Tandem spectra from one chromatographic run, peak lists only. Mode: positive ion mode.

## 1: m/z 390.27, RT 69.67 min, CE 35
major: 341.281 355.140 358.891 372.319 373.281
minor: 284.132 330.299 331.260 363.685

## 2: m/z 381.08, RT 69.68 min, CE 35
major: 136.979 211.270 223.052 291.292 293.179 335.362 339.894 345.210 363.081
minor: 173.098 287.233 307.955 323.305 327.096 349.314

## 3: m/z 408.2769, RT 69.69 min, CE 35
major: 145.021 161.113 173.162 186.993 219.206 220.238 225.050 229.213 239.097 244.885 260.251 266.213 283.198 323.169 341.342 373.178 389.782 391.208

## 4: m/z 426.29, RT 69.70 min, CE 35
major: 309.331 310.061 335.973 339.240 340.255 344.408 366.226 373.415 380.151 385.408 388.843 391.291 409.423 414.252

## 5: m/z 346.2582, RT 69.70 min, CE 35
major: 119.026 146.890 183.170 197.082 225.203 239.193 241.160 247.204 249.775 254.917 268.999 278.938 297.165 299.922 305.077 328.151 329.293
minor: 265.268

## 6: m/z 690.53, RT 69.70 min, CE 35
major: 479.429

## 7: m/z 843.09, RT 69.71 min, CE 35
major: 768.657 789.062 800.919

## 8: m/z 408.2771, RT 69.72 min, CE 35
major: 332.389 341.404 355.203 359.135 372.862 390.215 391.221
minor: 181.037 202.954 227.124 244.824 299.829 301.238 349.374 363.132

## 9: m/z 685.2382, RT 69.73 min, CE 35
major: 293.044 341.981 343.121 348.114 383.090 470.380 497.323 543.647 565.555 568.554 650.214

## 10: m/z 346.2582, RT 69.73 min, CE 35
major: 138.936 169.030 190.999 197.084 211.053 235.236 293.260 297.314 315.294 328.202 329.001
minor: 125.018 163.878 179.162 217.159 273.179 286.962 333.245

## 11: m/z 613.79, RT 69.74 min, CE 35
major: 188.109 262.910 335.109 451.507 501.559 511.447 527.620 535.619 539.625 569.009 570.874 577.270 582.993 583.891 596.215
minor: 549.784

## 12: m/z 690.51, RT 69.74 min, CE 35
major: 351.346 392.013 644.153 649.281 674.481

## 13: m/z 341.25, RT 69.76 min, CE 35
major: 120.938 134.955 142.907 146.826 173.008 187.198 190.993 199.074 211.155 217.048 235.119 245.298 253.135 261.061 276.976 277.738 305.248 322.839

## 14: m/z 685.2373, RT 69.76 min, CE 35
major: 289.884 446.919 457.182 527.277 573.470 601.648 615.134 620.685 622.589 641.652 643.932 649.146 655.736 666.205 667.300

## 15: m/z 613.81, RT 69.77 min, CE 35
major: 225.255 338.676 375.323 442.130 498.963 539.331 541.399 578.392 594.387 596.236 602.010

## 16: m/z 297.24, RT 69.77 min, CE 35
major: 239.269 279.292
minor: 108.895 196.889 261.207 288.305

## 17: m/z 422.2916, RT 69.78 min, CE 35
major: 181.007 195.185 267.213 269.176 271.332 275.090 279.214 311.335 319.250 337.212 373.237 386.931 390.917 404.313
minor: 357.176 371.243 391.771 405.291

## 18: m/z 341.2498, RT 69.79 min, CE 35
major: 323.350

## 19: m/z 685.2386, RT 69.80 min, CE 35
major: 320.119 325.835 327.080 571.323 602.177 603.236 623.109 626.174 639.229 642.212 667.290
minor: 401.023

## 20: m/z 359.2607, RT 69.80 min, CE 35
major: 251.198 341.319
minor: 247.310 310.179 323.380 330.793

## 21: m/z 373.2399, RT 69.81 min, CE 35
major: 281.350 327.204 355.263 356.214
minor: 197.253 228.962 241.213 279.203 301.787 310.155 324.224 329.144

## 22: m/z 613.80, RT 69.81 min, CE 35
major: 288.968 325.031 548.815 553.339 567.782 569.439 577.149 596.495

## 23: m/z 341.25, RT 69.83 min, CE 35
major: 323.378
minor: 211.143 247.091 283.036

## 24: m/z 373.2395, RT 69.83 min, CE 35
major: 281.310 283.232 337.161 355.181
minor: 130.893 155.074 265.205 297.350 311.253 318.791 339.117 355.940 364.251

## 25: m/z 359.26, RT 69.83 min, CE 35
major: 251.201 341.409
minor: 135.019 315.131 323.194 324.128

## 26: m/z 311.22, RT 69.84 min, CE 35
major: 293.249
minor: 197.210 253.219 275.163

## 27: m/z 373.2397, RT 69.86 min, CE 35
major: 243.770 337.275 355.192
minor: 200.901 239.027 265.324 279.284 299.008 301.014 303.073 311.075 327.054 351.329

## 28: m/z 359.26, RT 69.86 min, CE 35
major: 323.398 341.195
minor: 173.113 251.206 298.234 310.142 350.285

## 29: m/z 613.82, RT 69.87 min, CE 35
major: 212.985 293.349 441.370 456.930 466.289 539.426 553.637

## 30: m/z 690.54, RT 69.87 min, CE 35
major: 364.398 409.038 423.342 429.213 509.043 600.853 617.830 632.779 654.422
minor: 282.715 653.809 655.275

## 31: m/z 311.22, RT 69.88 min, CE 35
major: 275.077 293.121
minor: 213.214 282.956

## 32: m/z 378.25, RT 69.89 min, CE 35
major: 145.098 149.177 151.029 154.970 183.150 201.142 210.981 213.073 223.075 283.284 288.122 289.045 329.096 343.005 347.270 360.208 361.156 369.074

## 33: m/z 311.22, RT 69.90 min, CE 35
major: 293.153
minor: 251.206 275.265

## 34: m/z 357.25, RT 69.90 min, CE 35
major: 339.332
minor: 136.086 189.214 242.049 294.203 321.335

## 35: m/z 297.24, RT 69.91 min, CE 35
major: 239.208 279.212
minor: 261.153

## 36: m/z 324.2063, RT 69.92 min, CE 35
major: 268.218

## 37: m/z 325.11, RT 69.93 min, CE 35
major: 268.135 269.155 288.979 307.212
minor: 271.083 288.217

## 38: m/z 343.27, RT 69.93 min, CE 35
major: 325.260

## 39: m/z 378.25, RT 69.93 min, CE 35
major: 125.011 137.140 151.136 161.162 169.097 181.155 253.773 287.184 288.011 288.954 290.308 301.203 308.258 329.277 336.718 341.985 343.080 361.257

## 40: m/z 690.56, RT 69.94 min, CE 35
major: 385.944 430.475 440.539 461.007 543.817 561.276 577.040 608.335 636.974 660.890 663.304 671.947 672.644 681.415
minor: 441.238

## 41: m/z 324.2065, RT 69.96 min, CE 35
major: 268.187

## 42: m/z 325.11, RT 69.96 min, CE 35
major: 268.148 269.236 288.956 307.151
minor: 271.064

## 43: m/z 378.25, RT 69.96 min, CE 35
major: 136.985 150.976 183.080 185.054 190.985 194.966 207.189 219.111 291.258 311.006 329.072 337.404 342.241 343.139 347.124 349.862 360.325 361.145

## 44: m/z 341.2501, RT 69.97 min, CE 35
major: 325.280
minor: 306.729 307.747

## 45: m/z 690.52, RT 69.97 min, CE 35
major: 269.886 308.037 365.406 602.089 625.525 628.872 646.544 653.956 672.148

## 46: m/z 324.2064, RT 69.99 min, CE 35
major: 268.154

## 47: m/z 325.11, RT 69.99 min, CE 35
major: 268.136 269.195 288.902 307.104
minor: 271.224

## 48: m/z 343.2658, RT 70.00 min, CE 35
major: 325.240

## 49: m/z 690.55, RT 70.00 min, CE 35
major: 251.389 429.457 544.068 646.849

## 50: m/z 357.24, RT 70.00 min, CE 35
major: 339.262
minor: 297.210 298.095 308.337 321.325 329.134 347.778

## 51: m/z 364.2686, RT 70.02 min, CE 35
major: 184.992 305.328 315.311 328.062 329.038 336.327 346.173 347.083
minor: 105.026 154.922 156.806 189.221 193.070 203.159 211.763 224.224 241.258 289.779

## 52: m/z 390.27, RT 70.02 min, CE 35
major: 341.344 355.291 359.185 372.849
minor: 230.757

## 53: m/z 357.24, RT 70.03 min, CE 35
major: 339.215
minor: 202.976 321.191

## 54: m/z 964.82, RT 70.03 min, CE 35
major: 623.168 774.373 826.357 877.452 943.593 945.820

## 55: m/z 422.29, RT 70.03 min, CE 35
major: 173.130 186.880 241.112 243.240 251.143 255.204 275.718 283.310 295.122 337.081 346.899 387.184 404.899
minor: 378.139

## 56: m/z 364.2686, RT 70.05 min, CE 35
major: 148.980 173.059 182.115 194.136 305.119 315.290 335.387 346.014 347.357
minor: 137.178 163.016 167.198 201.000 276.315 281.330 287.068

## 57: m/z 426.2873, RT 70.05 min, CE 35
major: 213.086 380.449 390.387 395.106 408.031 409.084
minor: 197.227 280.942

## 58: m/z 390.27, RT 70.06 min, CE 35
major: 341.318 355.245 359.341 373.359
minor: 181.961

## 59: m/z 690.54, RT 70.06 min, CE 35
major: 230.005 506.058 513.307 654.314 672.594 673.867

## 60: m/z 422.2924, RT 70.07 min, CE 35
major: 133.176 145.093 179.224 189.193 213.060 245.201 265.279 283.252 294.728 308.260 318.387 337.270 355.230 359.299 365.308 372.862 389.452 403.989

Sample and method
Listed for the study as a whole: food metagenome, blank sample
Mass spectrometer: LTQ-FT (Thermo Fisher Scientific)
Run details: organism: food metagenome; food: Liquid milk
Project: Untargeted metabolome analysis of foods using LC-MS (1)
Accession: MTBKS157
